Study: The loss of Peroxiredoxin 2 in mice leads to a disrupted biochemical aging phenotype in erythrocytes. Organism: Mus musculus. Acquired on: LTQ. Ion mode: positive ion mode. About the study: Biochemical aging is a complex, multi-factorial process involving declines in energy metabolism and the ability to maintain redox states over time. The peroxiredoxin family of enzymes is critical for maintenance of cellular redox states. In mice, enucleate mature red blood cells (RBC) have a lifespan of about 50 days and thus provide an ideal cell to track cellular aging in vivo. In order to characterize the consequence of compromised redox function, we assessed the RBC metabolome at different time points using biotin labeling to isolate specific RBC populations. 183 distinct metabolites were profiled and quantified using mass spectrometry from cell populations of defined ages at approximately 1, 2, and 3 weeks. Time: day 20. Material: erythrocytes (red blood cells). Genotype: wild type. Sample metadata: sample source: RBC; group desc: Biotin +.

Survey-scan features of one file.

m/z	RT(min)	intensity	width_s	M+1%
136.9	0.54	9.9e4	4	-
167.0	0.54	9.0e4	4	-
151.0	0.54	1.9e5	4	-
105.0	0.54	1.4e5	4	11
133.0	0.57	9.2e4	4	-
147.1	0.57	2.7e5	2	16
378.7	0.60	8.9e4	5	-
766.5	0.62	1.0e5	3	36
107.0	0.64	1.0e6	4	2
190.9	0.64	8.8e5	3	3
123.0	0.64	6.8e5	3	-
168.8	0.64	4.7e5	4	-
258.9	0.64	4.1e5	3	-
326.8	0.64	3.7e5	4	7
342.7	0.64	3.4e5	3	7
242.9	0.64	3.3e5	4	5
274.8	0.64	2.9e5	3	7
478.7	0.64	2.9e5	3	-
206.9	0.64	2.7e5	3	8
410.7	0.64	2.4e5	3	13
494.6	0.64	2.2e5	3	18
546.6	0.64	1.9e5	3	15
614.6	0.64	1.9e5	3	14
310.8	0.64	1.9e5	5	9
227.0	0.64	1.8e5	5	-
630.5	0.64	1.8e5	3	22
462.8	0.64	1.8e5	4	9
562.6	0.64	1.8e5	3	-
426.7	0.64	1.7e5	3	7
698.5	0.64	1.6e5	3	20
358.7	0.64	1.5e5	3	-
578.5	0.64	1.4e5	3	15
646.5	0.64	1.4e5	2	16
510.6	0.64	1.2e5	2	-
125.0	0.64	1.1e5	3	-
530.6	0.64	1.1e5	4	19
782.5	0.64	1.1e5	3	-
714.5	0.64	1.0e5	3	27
682.6	0.64	9.3e4	4	25
834.5	0.64	9.1e4	2	23
189.2	0.64	1.5e6	2	12
175.0	0.64	6.9e5	4	-
152.9	0.64	3.3e5	4	-
159.0	0.64	2.1e5	5	-
236.1	0.64	1.6e5	1	18
104.2	0.65	9.9e5	1	7
198.2	0.65	9.4e4	2	-
106.1	0.66	4.1e5	1	-
185.0	0.66	1.6e5	1	-
164.0	0.66	9.0e4	1	-
147.1	0.66	2.6e6	2	9
210.1	0.67	5.0e5	2	-
226.1	0.67	4.6e5	2	-
120.1	0.67	1.4e5	2	-
277.0	0.67	1.2e5	2	22
216.1	0.67	9.8e4	2	-
205.1	0.68	4.9e5	4	10
397.0	0.68	1.4e5	3	18
472.7	0.68	1.4e5	3	-
286.0	0.68	1.2e6	3	8
258.1	0.68	8.9e5	2	9
201.9	0.68	4.2e5	3	13
356.2	0.68	3.3e5	2	-
339.1	0.68	2.9e5	2	20
285.2	0.68	2.6e5	3	-
374.8	0.68	2.4e5	3	20
170.1	0.69	1.1e6	3	13
357.0	0.69	7.4e5	2	20
152.1	0.69	3.3e5	3	-
188.0	0.69	1.4e5	3	18
219.9	0.69	1.3e5	3	21
151.2	0.69	1.2e5	4	-
338.3	0.69	1.1e5	2	-
187.2	0.69	9.8e4	3	-
118.1	0.70	5.4e5	2	8
176.1	0.70	2.8e5	2	11
374.1	0.70	1.1e5	4	-
132.1	0.73	5.9e5	2	-
116.1	0.76	3.6e5	2	-
230.1	0.79	4.3e5	3	13
457.1	0.79	2.1e5	2	26
306.1	0.90	1.7e5	3	15
160.1	0.90	6.1e5	2	10
276.1	0.93	1.4e5	2	15
118.1	1.01	2.1e5	2	-
204.1	1.06	6.9e5	2	-
170.0	1.09	9.7e6	2	9
338.8	1.09	2.3e5	2	28
348.1	1.10	7.8e5	2	12
547.0	1.12	9.9e4	3	-
153.1	1.13	3.6e7	2	6
304.8	1.13	9.6e5	2	12
338.1	1.14	4.0e5	2	19
151.2	1.14	1.7e5	2	-
304.1	1.14	1.6e5	2	-
546.7	1.14	1.4e5	2	31
150.1	1.14	5.4e5	2	-
308.1	1.16	1.6e7	1	11
614.8	1.16	1.1e6	1	26
114.2	1.16	2.9e5	1	8
921.8	1.16	2.5e5	1	-
123.1	1.17	1.7e5	2	-
137.1	1.18	7.5e5	2	7
664.0	1.24	1.5e6	2	25
332.7	1.24	2.2e5	1	-
349.0	1.24	1.1e5	3	15
262.2	1.25	2.0e5	2	13
202.1	1.27	1.8e5	2	17
129.1	1.30	1.0e5	2	-
124.1	1.30	1.3e6	2	6
290.1	1.30	9.7e5	2	13
107.1	1.30	7.8e5	3	6
138.9	1.30	4.5e5	3	7
360.1	1.30	2.2e5	2	20
186.1	1.34	1.2e7	2	9
371.0	1.34	1.4e5	2	15
307.2	1.35	1.6e7	2	14
613.2	1.35	6.0e6	2	28
579.8	1.35	1.2e5	1	40
920.6	1.35	1.1e5	2	-
138.2	1.50	1.4e5	2	-
135.1	1.50	4.3e7	2	7
268.9	1.50	1.2e6	2	17
528.8	1.50	1.7e5	2	31
268.2	1.51	3.2e5	1	-
132.2	1.52	3.3e5	2	-
126.1	1.55	9.7e4	2	-
169.1	1.61	1.2e5	5	-
168.1	1.66	1.1e5	11	-
174.1	1.86	2.5e7	2	9
173.3	1.86	1.9e6	2	-
347.0	1.86	6.7e5	2	23
195.9	1.86	1.6e5	33	-
567.9	1.86	1.5e5	2	28
172.3	1.86	1.3e5	2	-
247.1	1.87	1.8e5	2	13
166.1	1.89	1.1e5	2	-
100.1	1.90	9.8e4	2	-
226.0	1.98	8.9e4	2	14
212.0	1.99	1.1e5	9	-
195.1	1.99	9.6e4	22	-
220.1	2.05	1.2e5	2	14
129.1	2.18	9.5e4	3	-
419.0	2.22	9.2e5	2	28
210.1	2.23	1.9e7	2	14
418.4	2.23	3.8e5	2	-
270.0	2.27	1.0e5	2	18
130.2	2.30	9.0e5	8	11
240.1	2.31	9.1e4	5	19
114.1	2.49	4.2e5	2	8
314.1	2.50	9.0e4	2	27
198.1	2.57	1.2e5	2	-
197.0	2.58	3.5e5	2	-
192.1	2.59	1.1e5	2	17
169.1	2.60	4.3e6	2	-
186.0	2.60	2.0e6	3	-
170.1	2.60	9.7e5	2	14
186.9	2.60	5.2e5	2	15
191.1	2.60	3.8e5	2	-
359.0	2.60	2.1e5	2	-
168.2	2.61	8.7e5	2	-
358.1	2.61	1.0e5	2	-
352.9	2.61	1.2e5	2	25
390.9	2.62	4.6e5	2	16
185.1	2.63	9.8e6	2	-
368.8	2.63	2.7e6	2	17
201.9	2.63	2.6e6	2	10
457.1	2.63	9.8e5	3	40
368.0	2.63	6.8e5	2	-
207.1	2.63	4.8e5	2	10
184.1	2.63	4.5e5	3	-
390.2	2.63	1.3e5	3	-
606.0	2.63	1.1e5	2	49
400.0	2.74	1.9e5	3	-
200.1	2.74	5.7e7	2	10
202.1	2.74	1.8e7	2	9
398.7	2.74	1.3e6	2	-
400.7	2.74	7.3e5	2	29
593.8	2.74	2.3e5	2	30
398.1	2.75	2.5e5	2	-
595.8	2.75	9.3e4	3	21
244.0	2.95	1.1e7	2	15
246.0	2.95	1.0e7	2	11
488.6	2.95	2.6e5	2	25
486.5	2.95	1.5e5	1	38
490.6	2.95	1.1e5	2	23
639.8	2.96	1.2e5	2	14
637.8	2.96	1.1e5	1	-
195.1	2.99	8.9e4	36	-
195.9	2.99	2.8e5	5	-
197.1	2.99	2.2e5	2	-
299.1	3.11	6.9e5	2	18
394.5	3.16	1.1e5	7	-
234.0	3.18	5.6e6	2	11
454.9	3.18	6.4e5	2	23
239.1	3.18	5.9e5	2	14
449.7	3.18	2.0e5	2	32
275.9	3.18	9.4e4	2	-
217.1	3.18	2.3e6	2	10
139.2	3.18	1.4e5	3	13
442.0	3.25	2.0e5	2	35
327.1	3.27	4.3e5	2	18
151.1	3.40	1.8e6	2	18
173.1	3.40	1.3e5	6	-
150.2	3.41	2.5e5	3	-
446.9	3.55	1.2e5	3	-
166.1	3.55	1.1e5	2	-
199.0	3.55	4.4e6	2	15
182.2	3.55	2.1e6	2	17
204.1	3.55	5.0e5	2	16
181.1	3.56	8.1e6	2	-
203.1	3.56	1.6e6	2	-
377.6	3.56	4.4e5	2	-
360.8	3.56	3.9e5	2	-
382.9	3.56	2.1e5	2	-
361.9	3.56	1.7e5	2	-
360.3	3.56	1.6e5	4	-
359.6	3.56	9.9e4	3	-
579.1	3.56	9.9e4	2	60
198.0	3.57	1.5e7	3	-
180.2	3.57	1.2e6	2	-
202.1	3.57	2.0e5	3	-
445.9	3.57	1.6e5	3	-
596.9	3.57	1.2e5	2	51
423.2	3.57	1.0e5	2	-
179.1	3.57	9.5e4	2	-
135.2	3.57	1.1e6	4	-
196.4	3.57	4.0e5	2	-
136.2	3.57	2.9e5	4	12
376.6	3.57	2.2e5	2	-
134.2	3.57	9.9e4	3	-
173.0	3.65	1.4e5	95	-
394.4	3.67	1.4e5	3	-
315.9	3.78	1.5e5	2	25
150.1	3.79	1.4e6	3	-
151.1	3.79	4.9e5	15	-
167.0	3.79	1.5e5	3	-
172.2	3.79	1.2e5	2	-
149.1	3.80	1.2e5	5	-
378.0	3.81	1.5e5	2	37
377.0	3.82	9.3e4	2	-
411.3	3.89	9.4e4	4	-
361.2	3.92	1.5e5	2	20
206.1	3.92	9.6e4	2	-
319.0	3.96	3.2e5	2	-
288.2	3.96	2.1e5	2	28
320.0	3.96	1.5e5	2	-
302.1	3.96	1.4e5	2	-
301.1	3.96	1.2e5	2	-
394.4	4.13	1.3e5	5	-
411.5	4.14	8.9e4	13	-
211.3	4.18	2.1e5	2	-
212.0	4.19	1.8e6	2	22
195.2	4.19	3.4e5	2	-
195.9	4.19	1.6e5	59	-
254.0	4.19	1.3e5	2	-
217.1	4.19	1.2e5	2	-
278.2	4.24	1.1e7	2	21
591.0	4.24	1.0e5	2	51
411.8	4.56	1.0e5	7	-
227.0	4.58	3.2e5	2	20
226.0	4.58	1.1e6	2	-
209.2	4.58	1.7e5	2	-
231.1	4.58	1.0e5	2	-
268.0	4.58	9.6e4	2	-
514.2	4.59	1.5e5	2	26
390.0	4.59	1.3e5	2	-
394.5	4.60	1.7e5	4	-
389.1	4.60	1.0e5	2	-
333.0	4.62	1.1e5	2	27
331.0	4.63	6.7e5	2	-
314.1	4.63	2.9e5	2	-
332.0	4.63	2.9e5	2	-
268.2	4.63	1.7e5	2	-
315.1	4.63	1.5e5	2	-
330.1	4.63	1.4e5	3	-
336.2	4.63	1.2e5	2	-
269.2	4.63	1.1e5	2	-
615.3	4.67	3.2e5	2	30
223.0	4.68	3.3e5	2	20
585.4	4.73	1.4e5	2	-
586.4	4.73	9.4e4	3	55
594.1	4.74	1.5e5	2	-
595.1	4.74	1.1e5	2	-
602.9	4.74	1.4e5	2	-
484.2	4.74	9.1e4	2	29
611.7	4.75	2.0e5	2	41
603.9	4.75	1.2e5	2	47
608.5	4.75	9.0e4	2	-
620.6	4.76	2.2e5	2	-
629.4	4.76	2.0e5	2	-
621.5	4.76	1.8e5	2	64
528.2	4.76	1.1e5	2	41
638.3	4.77	3.0e5	2	61
631.4	4.77	1.3e5	2	50
634.6	4.77	1.1e5	3	-
647.1	4.78	4.2e5	1	33
643.5	4.78	9.5e4	2	-
655.8	4.78	2.9e5	2	-
656.9	4.78	2.6e5	2	45
665.6	4.78	2.3e5	2	37
550.4	4.78	1.9e5	2	41
652.3	4.78	1.5e5	3	39
815.4	4.78	1.1e5	2	-
171.1	4.78	9.4e4	3	-
651.0	4.78	9.0e4	2	-
664.7	4.79	2.8e5	2	-
556.9	4.79	2.5e5	2	-
666.6	4.79	2.3e5	2	-
565.1	4.79	2.2e5	2	53
557.7	4.79	2.2e5	2	47
661.2	4.79	1.2e5	2	55
659.7	4.79	9.6e4	2	-
654.3	4.79	9.3e4	2	-
158.2	4.79	9.0e4	2	-
571.6	4.80	3.7e5	2	-
673.5	4.80	3.4e5	2	-
572.4	4.80	3.3e5	2	-
564.4	4.80	3.1e5	2	-
674.4	4.80	2.5e5	2	-
675.4	4.80	2.2e5	2	32
670.0	4.80	1.8e5	3	42
678.9	4.80	1.4e5	2	47
848.3	4.80	1.4e5	2	70
663.2	4.80	9.6e4	2	-
838.4	4.80	9.3e4	2	85
672.0	4.80	9.3e4	2	-
682.3	4.80	4.3e5	2	51
691.0	4.80	4.0e5	2	-
692.0	4.80	3.8e5	2	-
579.7	4.80	3.3e5	2	49
578.9	4.80	3.0e5	2	-
684.2	4.80	2.3e5	2	-
573.3	4.80	2.3e5	2	-
244.2	4.80	1.2e5	2	-
577.4	4.80	1.1e5	2	-
680.7	4.80	1.1e5	2	-
688.6	4.80	1.1e5	2	-
586.4	4.81	4.2e5	2	-
700.0	4.81	3.8e5	2	-
701.0	4.81	3.6e5	2	31
587.1	4.81	3.2e5	2	56
256.0	4.81	2.0e5	2	-
859.5	4.81	1.2e5	3	-
576.2	4.81	1.2e5	5	-
590.9	4.81	1.2e5	3	-
696.3	4.81	1.2e5	2	-
689.6	4.81	1.0e5	2	-
697.3	4.81	9.2e4	2	-
698.3	4.81	9.0e4	2	-
576.8	4.81	8.8e4	4	-
601.8	4.82	3.7e5	2	-
594.4	4.82	3.6e5	2	57
609.3	4.82	3.2e5	2	-
717.4	4.82	3.1e5	2	-
593.5	4.82	2.9e5	2	-
705.3	4.82	1.5e5	2	60
703.8	4.82	1.3e5	2	-
707.2	4.82	1.2e5	2	-
448.1	4.82	1.1e5	3	33
592.0	4.82	9.6e4	2	-
881.2	4.82	9.1e4	2	78
616.3	4.82	1.5e6	2	52
615.6	4.82	5.0e5	1	-
726.3	4.82	4.1e5	2	72
601.1	4.82	3.7e5	2	-
719.4	4.82	2.8e5	2	-
728.2	4.82	2.6e5	2	50
602.6	4.82	2.4e5	3	34
710.7	4.82	2.3e5	2	-
610.0	4.82	2.2e5	2	19
723.0	4.82	2.0e5	2	-
598.2	4.82	1.9e5	2	38
614.4	4.82	1.5e5	2	-
715.9	4.82	1.3e5	2	-
714.8	4.82	1.2e5	2	-
605.0	4.82	8.9e4	3	-
623.0	4.83	5.5e5	1	62
608.4	4.83	3.7e5	2	-
744.0	4.83	3.6e5	2	70
736.2	4.83	2.4e5	2	-
737.0	4.83	2.4e5	2	40
731.6	4.83	2.0e5	2	37
613.0	4.83	1.9e5	2	-
620.7	4.83	1.5e5	2	-
605.7	4.83	1.3e5	2	-
749.3	4.83	1.2e5	2	66
740.3	4.83	1.2e5	2	-
630.4	4.84	5.4e5	2	53
638.5	4.84	4.3e5	2	35
632.0	4.84	2.9e5	2	23
752.7	4.84	2.7e5	2	-
762.4	4.84	2.4e5	1	-
745.9	4.84	2.3e5	2	46
761.5	4.84	2.3e5	3	-
753.6	4.84	2.3e5	2	56
642.1	4.84	1.3e5	2	-
627.9	4.84	1.2e5	3	-
628.8	4.84	1.2e5	2	-
611.7	4.84	1.1e5	2	-
